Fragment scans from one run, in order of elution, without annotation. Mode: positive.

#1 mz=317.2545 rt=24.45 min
217.126 | 13; 245.205 | 12; 255.171 | 12; 256.174 | 100; 257.186 | 19
272.059 | 13; 272.942 | 12; 273.200 | 61; 282.189 | 26; 298.885 | 22
299.160 | 39; 300.145 | 17; 300.164 | 56; 300.200 | 87

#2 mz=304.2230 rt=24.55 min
96.081 | 36; 124.076 | 70; 128.071 | 40; 141.102 | 46; 142.086 | 70
200.128 | 40; 214.144 | 42; 215.147 | 56; 223.144 | 72; 224.128 | 73
241.155 | 56; 251.139 | 47; 270.181 | 100; 287.160 | 72

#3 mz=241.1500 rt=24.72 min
96.081 | 4; 113.107 | 3; 114.091 | 24; 128.071 | 7; 143.118 | 5
199.116 | 5; 205.134 | 5; 213.160 | 7; 222.959 | 7; 222.993 | 3
223.115 | 3; 223.144 | 63; 224.128 | 100; 224.148 | 13

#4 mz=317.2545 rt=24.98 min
103.095 | 10; 123.117 | 8; 124.120 | 10; 200.128 | 15; 219.121 | 12
228.123 | 9; 245.206 | 10; 256.174 | 100; 273.201 | 48; 298.885 | 11
299.160 | 20; 299.197 | 14; 300.164 | 46; 300.200 | 23

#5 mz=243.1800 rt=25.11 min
98.096 | 5; 173.123 | 9; 193.139 | 82; 208.133 | 4; 215.152 | 14
225.160 | 38; 226.107 | 4; 226.144 | 100

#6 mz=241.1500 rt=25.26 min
96.081 | 5; 113.107 | 4; 114.091 | 21; 128.071 | 8; 143.118 | 5
199.144 | 5; 205.134 | 4; 213.160 | 5; 222.959 | 8; 222.993 | 4
223.115 | 4; 223.144 | 57; 224.128 | 100; 224.148 | 7

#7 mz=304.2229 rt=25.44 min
96.081 | 42; 97.065 | 36; 124.076 | 56; 220.040 | 40; 223.144 | 61
224.129 | 82; 232.039 | 98; 241.155 | 57; 251.139 | 34; 270.181 | 76
276.029 | 76; 286.186 | 100; 287.160 | 70; 287.175 | 33

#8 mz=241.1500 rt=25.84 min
96.081 | 4; 113.107 | 3; 114.091 | 22; 128.071 | 7; 143.118 | 5
199.144 | 9; 205.133 | 5; 222.959 | 7; 222.993 | 3; 223.115 | 3
223.144 | 69; 224.128 | 100; 224.149 | 5

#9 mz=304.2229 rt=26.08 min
124.076 | 13; 176.007 | 11; 204.044 | 25; 220.039 | 41; 223.145 | 13
232.039 | 55; 258.862 | 13; 262.858 | 17; 276.029 | 70; 276.059 | 13
280.867 | 11; 286.128 | 22; 286.185 | 100; 286.830 | 15

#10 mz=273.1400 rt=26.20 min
100.076 | 29; 128.143 | 5; 210.113 | 5; 228.123 | 50; 255.134 | 29
255.170 | 53; 255.208 | 3; 256.118 | 10; 256.174 | 100

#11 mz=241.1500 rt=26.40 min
96.081 | 3; 113.107 | 4; 114.091 | 23; 128.071 | 7; 143.118 | 3
205.134 | 5; 222.960 | 6; 222.993 | 3; 223.115 | 4; 223.144 | 58
224.128 | 100

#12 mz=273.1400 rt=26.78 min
100.076 | 29; 128.143 | 7; 156.102 | 11; 210.112 | 5; 228.123 | 51
255.134 | 30; 255.170 | 51; 255.208 | 4; 256.118 | 17; 256.174 | 100

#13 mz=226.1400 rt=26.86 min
83.114 | 3; 100.112 | 11; 102.970 | 3; 128.107 | 4; 139.966 | 3
153.938 | 3; 159.902 | 4; 175.016 | 3; 187.081 | 3; 202.052 | 3
209.165 | 100

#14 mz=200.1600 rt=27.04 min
96.081 | 8; 114.091 | 100; 115.075 | 12; 132.102 | 71; 171.092 | 4
182.060 | 4; 182.081 | 7; 182.117 | 7

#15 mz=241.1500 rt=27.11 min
114.091 | 25; 128.071 | 8; 143.118 | 3; 205.134 | 4; 222.960 | 6
223.116 | 4; 223.144 | 51; 224.128 | 100; 224.149 | 3

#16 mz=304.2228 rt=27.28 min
204.044 | 25; 215.147 | 15; 220.039 | 38; 232.039 | 62; 248.035 | 26
258.133 | 16; 259.137 | 100; 262.856 | 15; 276.029 | 54; 286.037 | 35
286.128 | 18; 286.184 | 57; 286.833 | 15; 287.175 | 41

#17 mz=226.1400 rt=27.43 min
56.922 | 3; 63.033 | 5; 72.947 | 4; 76.886 | 3; 93.012 | 4
97.011 | 4; 97.031 | 4; 100.112 | 19; 103.130 | 4; 162.847 | 3
167.123 | 4; 197.209 | 4; 204.105 | 4; 209.165 | 100

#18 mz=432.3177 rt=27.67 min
208.953 | 7; 210.950 | 9; 318.922 | 8; 320.919 | 49; 321.922 | 7
322.916 | 32; 414.080 | 100

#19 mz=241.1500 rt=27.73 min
96.081 | 5; 114.091 | 24; 128.071 | 8; 143.118 | 4; 205.134 | 4
222.959 | 6; 222.993 | 3; 223.115 | 4; 223.144 | 46; 224.128 | 100
224.149 | 3

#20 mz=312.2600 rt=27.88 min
100.112 | 4; 168.175 | 33; 185.201 | 6; 209.165 | 35; 210.149 | 4
227.176 | 15; 244.202 | 26; 294.254 | 4; 295.148 | 89; 295.238 | 19
312.264 | 100

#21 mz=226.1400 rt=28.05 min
73.012 | 4; 76.013 | 3; 79.022 | 4; 80.934 | 3; 100.112 | 21
105.874 | 3; 131.837 | 5; 164.078 | 4; 167.998 | 4; 185.202 | 4
209.165 | 100

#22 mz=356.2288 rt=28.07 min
241.154 | 31; 266.999 | 19; 267.999 | 44; 286.009 | 20; 293.186 | 29
293.881 | 16; 311.171 | 43; 311.892 | 82; 321.181 | 23; 329.902 | 43
338.170 | 14; 338.207 | 98; 338.244 | 55; 339.192 | 100

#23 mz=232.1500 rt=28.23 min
172.133 | 20; 196.133 | 7; 214.107 | 5; 214.144 | 100; 215.147 | 27

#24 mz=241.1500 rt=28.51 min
96.081 | 4; 114.091 | 21; 128.071 | 6; 143.118 | 3; 196.133 | 4
205.134 | 4; 213.160 | 100; 222.960 | 3; 223.116 | 4; 223.144 | 46
224.128 | 86

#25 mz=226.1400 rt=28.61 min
63.047 | 4; 76.081 | 4; 91.908 | 4; 100.112 | 17; 104.929 | 4
108.111 | 4; 117.944 | 4; 119.019 | 4; 125.885 | 4; 130.974 | 5
209.165 | 100

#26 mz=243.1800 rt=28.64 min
98.096 | 6; 123.117 | 4; 193.139 | 27; 208.133 | 3; 215.152 | 4
225.160 | 38; 226.107 | 3; 226.144 | 100

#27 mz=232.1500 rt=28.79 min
172.133 | 11; 196.133 | 9; 214.106 | 3; 214.144 | 100; 215.147 | 16

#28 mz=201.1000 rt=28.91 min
108.044 | 21; 184.133 | 100; 201.102 | 52

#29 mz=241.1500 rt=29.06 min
114.091 | 8; 196.133 | 3; 213.160 | 100; 223.144 | 14; 224.128 | 29

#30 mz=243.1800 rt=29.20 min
98.096 | 6; 123.117 | 4; 193.139 | 25; 208.133 | 3; 215.152 | 4
225.160 | 37; 226.107 | 3; 226.144 | 100

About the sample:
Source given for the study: environmental samples
Mass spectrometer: LTQ Orbitrap Velos Pro
Study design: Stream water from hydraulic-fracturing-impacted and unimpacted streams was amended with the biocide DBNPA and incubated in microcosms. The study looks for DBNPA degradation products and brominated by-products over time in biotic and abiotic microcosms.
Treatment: DBNPA biocide
Material: stream water
Health: hydraulic fracturing impacted
Microcosm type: abiotic
Setting: Laurel stream
Time: day 0
Dataset: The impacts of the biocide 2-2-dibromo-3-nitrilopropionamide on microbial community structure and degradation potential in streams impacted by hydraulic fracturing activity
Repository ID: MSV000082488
